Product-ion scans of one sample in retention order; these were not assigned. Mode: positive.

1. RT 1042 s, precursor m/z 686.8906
> 261.2581:51
> 263.2374:64
> 279.2678:86
> 287.2731:89
> 297.2762:55
> 305.2812:125
> 306.2805:141
> 337.2769:49
> 383.2588:64
> 395.2547:271
> 396.2515:78
> 491.3728:48
> 545.4896:50
> 547.5065:999
> 548.5122:397
> 643.5035:77

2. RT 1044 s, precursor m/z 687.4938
> 173.0192:47
> 237.2215:48
> 247.2433:38
> 249.2619:35
> 279.2664:63
> 280.2636:44
> 305.2844:138
> 306.2845:67
> 307.3033:39
> 341.3030:39
> 359.3142:45
> 395.2563:157
> 396.2594:74
> 546.5385:36
> 547.5085:999
> 548.5115:310
> 549.5072:76
> 566.4277:43
> 636.5312:43
> 643.5006:79
> 650.5126:112
> 651.5111:54
> 652.5173:35
> 660.5341:67
> 661.5297:32
> 685.4624:56

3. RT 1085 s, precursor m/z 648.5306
> 267.2666:57
> 268.2624:75
> 269.2822:63
> 277.2189:60
> 339.2865:49
> 383.2554:55
> 509.4918:999
> 510.3638:34
> 510.4947:360
> 511.5045:60
> 557.6797:43
> 602.4586:41
> 605.4879:115
> 606.4901:56
> 622.5137:171
> 623.5195:82
> 633.5092:46
> 634.5146:31
> 635.5219:32
> 636.5324:37
> 637.5290:32
> 648.5314:66

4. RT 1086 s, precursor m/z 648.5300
> 173.0202:34
> 225.2200:44
> 267.2679:39
> 268.2637:133
> 269.2844:160
> 275.2057:35
> 279.2688:38
> 283.2630:38
> 339.2864:38
> 365.2421:63
> 383.2534:72
> 384.2581:53
> 395.2545:41
> 509.4919:999
> 510.4957:380
> 511.4961:74
> 579.4738:56
> 605.4874:150
> 606.4949:75
> 648.5369:35

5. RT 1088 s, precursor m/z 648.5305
> 255.2662:43
> 267.2683:51
> 268.2626:80
> 269.2853:100
> 270.2877:69
> 279.2686:96
> 285.2775:42
> 365.2437:64
> 383.2548:80
> 509.4918:999
> 510.4952:418
> 579.4725:61
> 580.4752:41
> 602.4612:58
> 605.4885:202
> 606.4927:104

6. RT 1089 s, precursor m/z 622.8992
> 180.0429:180
> 197.2296:56
> 211.2399:62
> 227.2387:115
> 241.2505:59
> 255.2679:999
> 256.2719:226
> 269.2832:824
> 270.2868:275
> 271.2625:407
> 272.2659:112
> 285.2790:136
> 286.2827:85
> 351.2318:52
> 365.2451:114
> 366.2455:62
> 369.2398:359
> 370.2419:67
> 383.2566:63
> 391.2809:55
> 436.3433:67
> 481.4979:165
> 482.4993:61
> 579.4722:780
> 580.4778:423
> 581.4801:90

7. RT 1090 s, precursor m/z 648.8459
> 180.0421:38
> 225.2234:44
> 255.2681:74
> 267.2686:45
> 268.2621:102
> 269.2835:159
> 270.2887:37
> 279.2664:65
> 285.2819:68
> 365.2418:65
> 383.2542:85
> 395.2542:49
> 509.4907:999
> 510.4952:287
> 511.4990:49
> 579.4716:52
> 605.4884:179
> 606.4890:98

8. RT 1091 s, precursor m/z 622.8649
> 180.0444:64
> 197.2265:53
> 227.2375:53
> 241.2549:56
> 253.2503:80
> 255.2682:767
> 256.2708:233
> 269.2838:822
> 270.2862:188
> 271.2634:284
> 272.2669:60
> 285.2786:249
> 351.2405:46
> 365.2423:235
> 369.2400:248
> 370.2421:46
> 371.2430:53
> 383.2541:129
> 391.2833:48
> 481.4952:145
> 579.4727:999
> 580.4757:312
> 581.4800:137

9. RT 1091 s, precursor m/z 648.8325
> 173.0201:48
> 225.2198:51
> 268.2632:90
> 269.2830:243
> 270.2882:54
> 279.2685:75
> 280.2735:56
> 285.2766:90
> 383.2544:73
> 384.2586:58
> 395.2503:46
> 509.4914:999
> 510.4940:413
> 511.4993:77
> 579.4734:62
> 605.4886:314
> 606.4893:132

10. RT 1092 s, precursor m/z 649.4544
> 225.2216:42
> 267.2680:71
> 268.2643:104
> 269.2826:144
> 279.2681:86
> 280.2728:51
> 285.2790:82
> 299.2570:52
> 383.2559:107
> 395.2574:48
> 509.4919:999
> 510.4959:490
> 511.4947:49
> 605.4896:307
> 606.4904:107
> 622.5175:217
> 623.5140:58

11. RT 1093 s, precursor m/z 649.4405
> 261.2577:47
> 267.2654:42
> 268.2636:88
> 269.2838:155
> 270.2886:52
> 280.2728:74
> 285.2790:66
> 337.2735:50
> 383.2560:118
> 391.2832:42
> 413.2658:46
> 509.4919:999
> 510.4948:496
> 511.5022:75
> 605.4903:230
> 606.4947:91
> 607.4933:50
> 622.5160:259
> 623.5163:105

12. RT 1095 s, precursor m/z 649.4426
> 211.2414:60
> 225.2217:101
> 268.2632:136
> 269.2836:229
> 279.2662:137
> 285.2781:81
> 297.2800:105
> 383.2537:116
> 384.2567:67
> 509.4914:999
> 510.4952:437
> 511.4961:82
> 605.4915:369
> 606.4919:104
> 608.4738:55
> 622.5166:261
> 623.5206:210
> 636.5287:68
> 647.4804:53

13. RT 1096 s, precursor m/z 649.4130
> 268.2639:106
> 269.2829:198
> 279.2666:94
> 280.2715:65
> 285.2772:48
> 297.2779:49
> 339.2855:52
> 383.2527:72
> 384.2545:57
> 395.2555:53
> 509.4921:999
> 510.4957:386
> 511.5010:104
> 605.4889:301
> 606.4969:95
> 607.4953:62
> 622.5125:165
> 623.5206:49
> 647.4763:44

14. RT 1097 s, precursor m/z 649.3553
> 211.2434:75
> 268.2627:88
> 269.2823:149
> 270.2841:79
> 279.2681:87
> 285.2796:154
> 297.2797:51
> 383.2538:75
> 509.4919:999
> 510.4950:431
> 511.4968:97
> 605.4884:233
> 606.4937:112
> 607.4898:59
> 622.5151:196
> 623.5182:110
> 624.5222:47

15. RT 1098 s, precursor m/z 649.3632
> 261.2576:101
> 268.2625:83
> 269.2834:263
> 270.2871:52
> 279.2679:129
> 285.2768:73
> 297.2788:67
> 383.2570:108
> 395.2545:76
> 509.4918:999
> 510.4936:355
> 605.4896:294
> 606.4915:144
> 622.5200:270

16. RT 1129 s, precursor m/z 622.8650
> 180.0419:78
> 197.2259:105
> 198.2296:49
> 211.2412:75
> 241.2522:50
> 255.2674:999
> 256.2725:231
> 269.2846:651
> 270.2874:225
> 271.2625:378
> 272.2679:52
> 285.2781:193
> 337.2689:66
> 351.2316:81
> 365.2428:119
> 369.2396:230
> 370.2438:58
> 383.2569:69
> 481.4982:150
> 482.4998:47
> 579.4739:917
> 580.4773:272
> 581.4800:79

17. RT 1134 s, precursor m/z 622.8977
> 173.0222:62
> 180.0412:66
> 197.2263:108
> 241.2524:63
> 255.2676:999
> 256.2709:141
> 257.2743:60
> 269.2838:917
> 270.2863:224
> 271.2627:500
> 272.2661:103
> 285.2780:345
> 365.2438:74
> 369.2386:283
> 383.2542:95
> 481.5000:118
> 482.5019:111
> 524.5383:62
> 579.4733:857
> 580.4774:341
> 581.4779:101

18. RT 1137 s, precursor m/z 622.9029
> 197.2240:58
> 211.2408:52
> 227.2352:63
> 253.2473:60
> 255.2679:999
> 256.2729:231
> 269.2838:608
> 270.2870:178
> 271.2616:266
> 272.2646:64
> 285.2791:235
> 337.2736:56
> 351.2295:73
> 365.2447:70
> 369.2393:325
> 370.2426:82
> 383.2572:62
> 481.4944:86
> 579.4729:680
> 580.4772:371
> 581.4835:107

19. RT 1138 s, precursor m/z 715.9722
> 263.2369:94
> 270.2792:52
> 285.2584:62
> 287.2726:52
> 302.2820:52
> 303.2920:50
> 304.2997:379
> 305.3017:102
> 337.2748:53
> 348.3246:288
> 349.3268:52
> 509.4853:60
> 554.5282:129
> 555.5306:61
> 556.5436:458
> 557.4944:58
> 557.5480:219
> 558.5172:94
> 558.5500:114
> 571.4881:123
> 572.5375:202
> 573.5389:132
> 574.5545:999
> 575.5030:289
> 575.5571:551
> 576.5085:162
> 576.5629:73
> 577.5519:57
> 654.5151:49
> 655.5211:50
> 697.5599:118
> 698.5643:63

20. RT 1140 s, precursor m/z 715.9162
> 207.2113:46
> 285.2591:57
> 287.2719:47
> 294.2786:97
> 303.2885:39
> 304.2992:449
> 305.3027:84
> 337.2730:46
> 348.3250:358
> 349.3298:90
> 350.3053:49
> 509.4883:67
> 554.5284:78
> 556.5436:741
> 557.5477:342
> 558.5226:61
> 558.5497:75
> 559.5512:51
> 572.4938:46
> 572.5378:106
> 573.5399:85
> 574.5547:999
> 575.5024:114
> 575.5569:516
> 576.5067:109
> 576.5583:122
> 577.5082:53
> 654.5201:68
> 697.5623:101
> 698.5677:37
> 699.5692:36

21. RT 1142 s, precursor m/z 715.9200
> 270.2769:26
> 287.2739:36
> 294.2798:31
> 304.2994:429
> 305.3007:72
> 306.2796:32
> 348.3252:233
> 349.3302:49
> 350.3100:21
> 523.4794:23
> 555.5370:31
> 556.5430:516
> 557.5468:239
> 558.5498:64
> 572.5016:22
> 572.5383:92
> 573.4875:27
> 573.5379:47
> 574.5542:999
> 575.5009:65
> 575.5566:298
> 576.5027:29
> 576.5615:115
> 577.5138:31
> 654.5215:51
> 655.5209:46
> 697.5638:111
> 698.5676:37
> 699.5595:20

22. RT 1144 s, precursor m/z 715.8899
> 270.2788:60
> 287.2721:37
> 294.2789:36
> 302.2838:30
> 304.2999:315
> 305.3039:84
> 322.3078:23
> 348.3258:228
> 349.3292:73
> 556.5430:506
> 557.5465:249
> 558.5469:45
> 572.5394:45
> 573.5439:21
> 574.5543:999
> 575.4977:21
> 575.5588:310
> 576.5143:25
> 576.5609:79
> 654.5228:45
> 655.5253:37
> 697.5606:44
> 698.5677:27

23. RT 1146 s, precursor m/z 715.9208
> 270.2787:36
> 287.2716:64
> 294.2792:68
> 304.2994:418
> 305.3033:89
> 348.3260:292
> 349.3295:66
> 556.5438:519
> 557.5473:204
> 558.5513:52
> 572.5358:41
> 573.5378:36
> 574.5544:999
> 575.4984:23
> 575.5580:388
> 576.5613:104
> 654.5205:88
> 655.5239:21
> 697.5592:68
> 698.5626:24

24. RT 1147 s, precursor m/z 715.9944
> 270.2780:26
> 287.2724:43
> 294.2782:29
> 304.2994:369
> 305.3026:103
> 348.3257:211
> 349.3299:46
> 556.5438:505
> 557.5469:200
> 558.5496:56
> 572.5347:38
> 573.5375:21
> 574.5541:999
> 575.5579:410
> 576.5602:107
> 577.5607:21
> 654.5197:80
> 655.5183:21
> 697.5617:59
> 698.5670:36

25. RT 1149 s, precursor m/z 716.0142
> 270.2790:25
> 287.2725:78
> 288.2756:22
> 294.2802:32
> 304.2994:367
> 305.3019:91
> 348.3254:262
> 349.3280:71
> 554.5331:20
> 556.5444:640
> 557.5466:284
> 558.5494:60
> 559.5538:20
> 572.5363:40
> 573.5440:23
> 574.5549:999
> 575.5582:399
> 576.5609:97
> 636.5295:22
> 654.5168:64
> 655.5209:34
> 697.5610:66
> 698.5682:44

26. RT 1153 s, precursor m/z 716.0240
> 270.2783:29
> 287.2710:52
> 294.2802:34
> 304.2997:400
> 305.3027:73
> 348.3258:264
> 349.3292:97
> 556.5441:609
> 557.5472:262
> 558.5483:53
> 572.5380:25
> 573.5341:27
> 574.5539:999
> 575.5578:409
> 576.5595:85
> 577.5596:30
> 622.5135:22
> 654.5207:54
> 655.5230:32
> 697.5622:52
> 698.5680:29

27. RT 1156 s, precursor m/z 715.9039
> 270.2790:30
> 287.2724:34
> 294.2778:38
> 304.2997:402
> 305.3027:99
> 348.3261:207
> 349.3280:69
> 556.5444:585
> 557.5474:200
> 558.5508:47
> 572.5399:20
> 574.5549:999
> 575.5577:344
> 576.5600:101
> 654.5181:44
> 697.5614:80
> 698.5663:34

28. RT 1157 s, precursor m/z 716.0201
> 270.2773:36
> 287.2731:53
> 288.2784:31
> 294.2816:35
> 304.2999:359
> 305.3037:95
> 348.3255:261
> 349.3291:77
> 350.3320:21
> 556.5440:608
> 557.5493:229
> 558.5513:63
> 572.5366:24
> 573.5394:26
> 574.5544:999
> 575.5576:436
> 576.5610:100
> 654.5220:81
> 697.5610:77
> 698.5656:30

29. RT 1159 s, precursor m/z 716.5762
> 270.2786:24
> 287.2737:47
> 294.2778:41
> 304.2992:513
> 305.3031:85
> 348.3260:253
> 349.3282:62
> 556.5438:547
> 557.5468:330
> 558.5520:70
> 572.5404:29
> 573.5414:23
> 574.5541:999
> 575.5571:459
> 576.5611:77
> 622.5157:28
> 636.5299:43
> 654.5188:46
> 655.5220:37
> 697.5620:68
> 698.5651:34

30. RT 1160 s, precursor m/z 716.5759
> 270.2797:28
> 271.2819:31
> 287.2731:76
> 294.2809:29
> 304.2993:393
> 305.3015:140
> 348.3253:314
> 349.3284:51
> 397.2681:28
> 556.5444:588
> 557.5472:276
> 558.5493:77
> 572.5379:29
> 573.5385:21
> 574.5549:999
> 575.5578:515
> 576.5605:137
> 577.5620:21
> 636.5292:24
> 654.5189:76
> 655.5228:31
> 697.5646:72
> 698.5663:38
> 716.5798:23

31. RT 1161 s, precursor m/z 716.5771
> 270.2810:29
> 287.2724:63
> 294.2826:26
> 295.2804:29
> 304.2997:430
> 305.3034:120
> 339.2890:22
> 348.3254:236
> 349.3290:63
> 556.5446:581
> 557.5460:255
> 558.5515:82
> 559.5541:24
> 561.5229:22
> 573.5298:24
> 574.5542:999
> 575.5034:35
> 575.5576:538
> 576.5616:116
> 577.5505:31
> 622.5163:24
> 636.5314:65
> 637.5298:51
> 654.5208:62
> 655.5274:31
> 697.5616:98
> 698.5616:42
> 716.5746:59

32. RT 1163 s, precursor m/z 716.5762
> 270.2799:25
> 287.2726:63
> 294.2798:23
> 295.2859:23
> 304.2992:429
> 305.3021:108
> 339.2885:33
> 348.3251:244
> 349.3276:54
> 556.5434:566
> 557.5476:264
> 558.5483:81
> 572.5399:22
> 574.5544:999
> 575.5018:46
> 575.5587:499
> 576.5085:21
> 576.5599:115
> 577.5616:27
> 622.5161:27
> 636.5307:78
> 637.5347:27
> 654.5194:48
> 655.5256:43
> 673.5095:20
> 697.5613:41
> 698.5633:21

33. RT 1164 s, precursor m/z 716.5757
> 262.2525:95
> 263.2523:37
> 270.2791:37
> 271.2797:34
> 287.2709:68
> 288.2750:23
> 294.2787:72
> 304.3001:468
> 305.3027:82
> 339.2891:47
> 348.3243:211
> 349.3274:83
> 516.4731:23
> 517.4804:23
> 534.4862:23
> 556.5447:541
> 557.5469:289
> 558.5533:70
> 572.5048:21
> 572.5412:38
> 574.4670:21
> 574.5543:999
> 575.5027:86
> 575.5570:471
> 576.5087:25
> 576.5616:128
> 577.5615:25
> 636.5305:70
> 637.5338:51
> 654.5208:43
> 697.5655:96
> 698.5682:53
> 716.5822:39

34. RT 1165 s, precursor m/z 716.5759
> 250.2545:34
> 262.2530:269
> 263.2564:48
> 270.2817:33
> 280.2627:39
> 287.2736:56
> 288.2758:28
> 294.2803:45
> 304.3000:451
> 305.3021:112
> 339.2889:82
> 340.2937:27
> 348.3256:289
> 349.3287:67
> 504.4785:41
> 516.4744:84
> 517.4839:65
> 534.4870:50
> 556.5443:570
> 557.4985:27
> 557.5462:221
> 558.5497:87
> 572.5419:45
> 574.5544:999
> 575.4995:95
> 575.5574:482
> 575.7069:29
> 576.5043:61
> 576.5579:91
> 577.5589:45
> 636.5320:124
> 637.5331:34
> 654.5241:73
> 655.5233:36
> 697.5571:70
> 698.5671:71

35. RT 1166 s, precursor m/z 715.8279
> 233.2267:31
> 262.2524:431
> 263.2563:86
> 270.2798:41
> 272.2570:49
> 280.2635:37
> 281.2640:38
> 287.2724:69
> 304.2991:422
> 305.3027:118
> 339.2888:93
> 340.2912:33
> 348.3248:204
> 349.3281:78
> 504.4780:34
> 516.4756:86
> 517.4810:54
> 534.4865:145
> 535.4923:41
> 556.5439:559
> 557.5473:207
> 558.5429:37
> 572.5417:45
> 574.5547:999
> 575.5034:129
> 575.5587:417
> 576.5068:44
> 576.5585:100
> 636.5330:104
> 637.5326:39
> 654.5236:86
> 655.5190:34
> 696.5397:42
> 697.5615:70
> 698.5636:38
> 708.5089:45

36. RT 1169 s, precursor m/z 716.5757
> 262.2520:68
> 270.2804:30
> 287.2719:39
> 288.2755:33
> 294.2817:48
> 304.2995:463
> 305.3028:99
> 337.2707:25
> 339.2888:119
> 348.3257:244
> 349.3278:66
> 395.2560:26
> 534.4923:38
> 554.5328:23
> 556.5439:570
> 557.5477:217
> 558.5511:54
> 572.5382:39
> 573.5380:34
> 574.5546:999
> 575.5040:82
> 575.5578:420
> 576.5008:45
> 576.5613:71
> 622.5133:33
> 636.5307:120
> 637.5302:32
> 638.5273:30
> 654.5229:51
> 655.5251:57
> 663.4521:35
> 697.5601:94
> 698.5623:48
> 699.5934:24

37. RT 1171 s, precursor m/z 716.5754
> 262.2530:42
> 270.2751:39
> 294.2788:56
> 304.2995:370
> 305.3029:123
> 339.2898:63
> 348.3242:252
> 349.3282:117
> 395.2493:41
> 556.5430:585
> 557.5475:329
> 558.5513:64
> 572.4998:43
> 573.5270:39
> 574.5540:999
> 575.5023:169
> 575.5573:573
> 576.5132:43
> 576.5613:126
> 577.5120:31
> 636.5308:130
> 637.5322:67
> 638.5350:28
> 654.5186:56
> 655.4855:28
> 655.5240:35
> 673.4980:43
> 680.3611:34
> 697.5598:79
> 698.5667:41
> 708.5068:37

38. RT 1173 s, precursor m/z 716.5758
> 233.2265:40
> 250.2510:51
> 251.2569:45
> 262.2524:453
> 263.2550:135
> 270.2805:62
> 272.2578:57
> 273.2597:47
> 280.2629:117
> 288.2743:37
> 294.2780:47
> 295.2806:35
> 304.2996:512
> 305.3026:127
> 339.2898:50
> 340.2914:34
> 348.3250:249
> 349.3285:87
> 493.3886:37
> 504.4776:70
> 516.4751:124
> 517.4798:54
> 518.4882:66
> 533.4149:37
> 534.4890:136
> 535.4880:66
> 556.5439:539
> 557.5466:252
> 558.5479:80
> 574.5534:999
> 575.5024:62
> 575.5581:516
> 576.5585:118
> 654.5208:77
> 696.5355:58
> 697.5596:88

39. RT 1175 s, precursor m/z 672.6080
> 335.2189:207
> 339.2845:445
> 341.2961:262
> 494.3879:262
> 519.3778:219
> 534.4203:351
> 622.5116:371
> 636.5311:999
> 637.5347:336
> 638.5342:246
> 653.4384:664
> 654.4492:316
> 670.4581:379

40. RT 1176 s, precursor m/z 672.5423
> 267.1582:382
> 313.2709:333
> 335.2203:255
> 340.2942:321
> 383.2572:263
> 494.3880:210
> 533.4833:275
> 605.4763:259
> 631.5038:234
> 636.5335:999
> 637.5361:370
> 653.4415:284
> 670.4686:238

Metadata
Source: Sorangium cellulosum
MS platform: maXis 4G
Medium: A medium
Method: SPL-MS2
Extract: culture extract
Strain: So ceGT47
Title: Sorangium cellulosum So ce38 and So ceGT47, various media, auto-MS2 and SPL-MS2
Repository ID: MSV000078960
